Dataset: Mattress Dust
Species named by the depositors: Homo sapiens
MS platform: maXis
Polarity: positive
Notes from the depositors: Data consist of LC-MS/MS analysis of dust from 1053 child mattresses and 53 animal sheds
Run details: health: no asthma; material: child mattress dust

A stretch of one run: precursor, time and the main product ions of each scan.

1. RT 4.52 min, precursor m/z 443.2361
MZ;Relative (%)
233.069;10
361.180;9
393.203;9
437.237;10
443.235;100

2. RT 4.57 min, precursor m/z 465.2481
MZ;Relative (%)
145.018;7
317.169;6
331.181;5
349.182;5
393.202;8
396.695;5
440.227;9
449.232;6
462.240;12
462.745;13
463.237;12
465.249;100

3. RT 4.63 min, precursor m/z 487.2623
MZ;Relative (%)
305.156;4
349.183;8
393.210;4
437.234;5
484.249;12
484.752;16
485.255;3
487.263;100

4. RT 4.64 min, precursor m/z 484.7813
MZ;Relative (%)
133.085;62
227.107;84
233.069;72
305.155;88
317.162;87
349.184;69
393.213;100
405.209;93
437.235;61
449.236;63
462.243;78
481.260;53

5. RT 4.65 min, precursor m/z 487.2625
MZ;Relative (%)
189.045;6
233.070;8
277.096;6
349.185;5
393.210;8
437.235;6
449.230;5
481.261;6
484.260;17
484.752;11
487.262;100

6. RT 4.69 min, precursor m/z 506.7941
MZ;Relative (%)
133.086;81
177.109;48
189.043;50
217.102;48
233.068;72
261.131;61
287.147;59
305.154;76
333.115;52
349.184;67
361.184;49
393.210;99
437.238;89
449.240;57
481.259;100
484.257;73
484.753;64
485.256;69
493.262;61

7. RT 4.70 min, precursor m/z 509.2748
MZ;Relative (%)
393.215;6
437.238;4
481.262;6
506.267;12
506.768;9
507.267;5
509.274;100

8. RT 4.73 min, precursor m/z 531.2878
MZ;Relative (%)
133.085;3
207.053;2
233.067;2
277.097;2
305.160;4
361.188;2
393.211;5
394.213;3
437.233;5
449.241;4
481.263;3
493.265;3
506.765;2
528.277;7
528.780;19
529.274;4
529.776;4
531.288;100

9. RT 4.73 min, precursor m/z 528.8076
MZ;Relative (%)
261.126;49
277.100;43
305.157;34
349.181;55
393.208;36
437.228;58
449.236;55
481.268;79
493.258;77
506.263;100

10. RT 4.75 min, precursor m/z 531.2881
MZ;Relative (%)
393.215;5
437.237;6
449.223;6
481.255;5
525.295;6
528.280;7
528.775;16
529.276;6
529.781;6
531.288;100

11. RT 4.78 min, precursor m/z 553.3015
MZ;Relative (%)
115.966;3
133.088;4
233.072;2
305.160;3
349.186;2
393.216;2
437.235;5
481.255;5
493.259;3
525.292;4
528.780;2
550.287;8
550.794;10
551.290;3
553.301;100

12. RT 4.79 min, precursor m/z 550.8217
MZ;Relative (%)
115.964;55
133.086;74
277.094;53
305.157;100
349.183;64
394.211;72
437.239;86
449.240;66
481.259;90
482.278;65
525.289;88
537.290;55

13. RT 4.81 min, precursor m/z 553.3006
MZ;Relative (%)
133.087;5
437.235;6
550.289;8
550.792;8
551.301;5
553.301;100

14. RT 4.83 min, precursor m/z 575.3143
MZ;Relative (%)
133.089;6
277.102;4
349.183;4
449.240;5
481.263;10
525.289;9
572.304;8
572.811;12
573.311;5
575.314;100

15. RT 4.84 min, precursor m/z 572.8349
MZ;Relative (%)
261.131;69
349.183;84
393.214;77
405.208;73
437.225;100
481.262;77
528.285;92
550.302;84

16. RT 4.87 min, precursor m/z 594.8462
MZ;Relative (%)
133.087;68
144.075;63
233.067;54
301.070;98
393.212;83
481.257;56
537.285;57
569.306;77
572.310;100

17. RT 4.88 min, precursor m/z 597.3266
MZ;Relative (%)
177.115;6
594.319;8
594.819;7
595.315;7
597.326;100

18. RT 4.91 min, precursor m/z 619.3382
MZ;Relative (%)
133.086;6
481.260;6
525.291;5
616.332;11
616.837;10
617.344;6
619.338;100

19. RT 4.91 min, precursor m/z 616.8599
MZ;Relative (%)
525.287;100

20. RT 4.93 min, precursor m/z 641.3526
MZ;Relative (%)
613.331;5
638.342;7
638.836;6
639.346;3
641.352;100

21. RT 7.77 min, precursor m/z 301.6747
MZ;Relative (%)
91.055;21
212.239;100
213.240;1

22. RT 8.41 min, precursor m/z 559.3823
MZ;Relative (%)
512.331;5
556.846;9
559.381;100

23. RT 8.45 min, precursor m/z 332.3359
MZ;Relative (%)
91.055;21
92.058;2
240.270;100
241.272;13
332.333;48

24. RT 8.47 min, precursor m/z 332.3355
MZ;Relative (%)
91.055;24
92.058;2
240.270;100
241.273;16
332.333;53

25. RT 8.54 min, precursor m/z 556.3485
MZ;Relative (%)
133.087;6
144.074;6
553.355;7
556.350;100

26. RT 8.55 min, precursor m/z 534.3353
MZ;Relative (%)
133.086;7
177.116;6
333.179;4
377.217;4
531.350;4
534.334;100

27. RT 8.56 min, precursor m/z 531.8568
MZ;Relative (%)
133.087;74
144.076;41
166.091;42
177.109;42
221.133;55
289.164;50
333.192;55
525.285;41
529.372;100

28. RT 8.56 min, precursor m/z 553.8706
MZ;Relative (%)
133.087;9
551.353;100
552.356;43

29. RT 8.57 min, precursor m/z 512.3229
MZ;Relative (%)
133.085;4
177.111;4
221.139;4
289.160;4
333.187;5
375.195;4
377.221;4
509.319;8
509.821;5
512.322;100

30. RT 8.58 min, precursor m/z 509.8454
MZ;Relative (%)
133.085;11
144.077;9
166.088;8
177.110;17
289.159;6
333.189;10
377.225;8
381.197;6
391.189;6
397.172;6
421.232;9
507.328;100
508.330;45

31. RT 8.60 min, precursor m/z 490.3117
MZ;Relative (%)
133.087;4
144.079;4
166.087;3
177.116;3
221.141;3
333.186;11
487.309;4
487.813;3
490.311;100

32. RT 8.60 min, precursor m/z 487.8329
MZ;Relative (%)
133.089;100
144.078;28
166.092;20
177.112;44
217.106;18
333.190;26
385.254;21
485.347;69

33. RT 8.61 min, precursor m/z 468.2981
MZ;Relative (%)
133.087;7
177.112;8
188.103;5
333.188;9
377.214;5
385.177;8
465.284;5
465.791;5
468.299;100

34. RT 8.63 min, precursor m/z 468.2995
MZ;Relative (%)
133.085;6
177.111;5
333.195;4
377.219;4
385.180;6
465.299;6
465.790;4
468.297;100

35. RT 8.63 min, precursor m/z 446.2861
MZ;Relative (%)
133.089;7
177.113;11
289.169;8
443.274;7
443.327;9
443.784;10
444.341;7
446.286;100

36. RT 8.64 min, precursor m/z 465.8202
MZ;Relative (%)
111.041;4
127.037;4
199.097;3
337.162;3
377.197;5
385.177;4
440.235;4
463.303;100
464.309;49

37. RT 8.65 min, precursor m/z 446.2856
MZ;Relative (%)
444.340;11
446.285;100

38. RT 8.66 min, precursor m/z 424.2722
MZ;Relative (%)
385.180;23
421.261;8
421.769;7
422.273;10
424.271;100

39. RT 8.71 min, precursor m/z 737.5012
MZ;Relative (%)
734.561;1
737.502;100

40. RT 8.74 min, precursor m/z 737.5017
MZ;Relative (%)
737.500;100
